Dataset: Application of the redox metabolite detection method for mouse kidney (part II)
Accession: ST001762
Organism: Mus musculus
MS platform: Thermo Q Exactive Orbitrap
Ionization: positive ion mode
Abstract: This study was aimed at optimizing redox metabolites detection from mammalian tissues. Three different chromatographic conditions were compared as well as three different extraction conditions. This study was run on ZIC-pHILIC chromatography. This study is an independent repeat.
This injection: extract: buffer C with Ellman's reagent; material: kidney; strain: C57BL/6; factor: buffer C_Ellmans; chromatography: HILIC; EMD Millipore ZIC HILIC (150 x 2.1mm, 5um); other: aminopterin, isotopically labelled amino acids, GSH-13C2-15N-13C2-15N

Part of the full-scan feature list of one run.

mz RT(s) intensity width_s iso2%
514.700 1231 3.2e5 33 -
452.699 1231 2.5e5 34 -
552.656 1231 1.9e5 30 50
340.829 1231 1.6e5 37 -
816.567 1231 1.3e5 31 -
646.655 1231 1.3e5 22 -
752.568 1231 1.2e5 31 -
140.917 1231 9.2e4 36 -
534.676 1231 9.0e4 25 -
508.666 1231 8.5e4 34 -
592.609 1231 8.3e4 33 -
688.646 1231 7.8e4 37 -
276.831 1232 1.3e6 34 -
180.871 1232 2.9e5 33 -
278.829 1233 4.0e5 33 -
678.655 1233 2.3e5 33 -
578.698 1233 2.2e5 34 -
596.677 1233 1.1e5 28 -
577.700 1233 9.4e4 28 -
627.677 1233 8.9e4 27 -
238.875 1233 8.2e4 34 -
138.919 1235 5.0e5 40 -
198.899 1235 1.0e5 46 -
754.567 1235 8.2e4 33 -
338.832 1236 5.4e5 34 -
614.656 1236 2.6e5 33 59
652.612 1236 1.5e5 31 55
318.783 1236 1.2e5 34 -
316.785 1238 7.5e5 34 -
414.744 1238 6.5e5 34 -
370.754 1238 5.9e5 34 -
476.744 1238 5.5e5 37 -
638.700 1238 5.3e5 33 51
234.839 1238 4.2e5 33 -
378.785 1238 4.0e5 34 -
676.656 1238 3.9e5 33 -
576.700 1238 3.8e5 34 -
416.742 1238 2.8e5 34 -
478.742 1238 2.5e5 34 -
372.752 1238 2.5e5 37 -
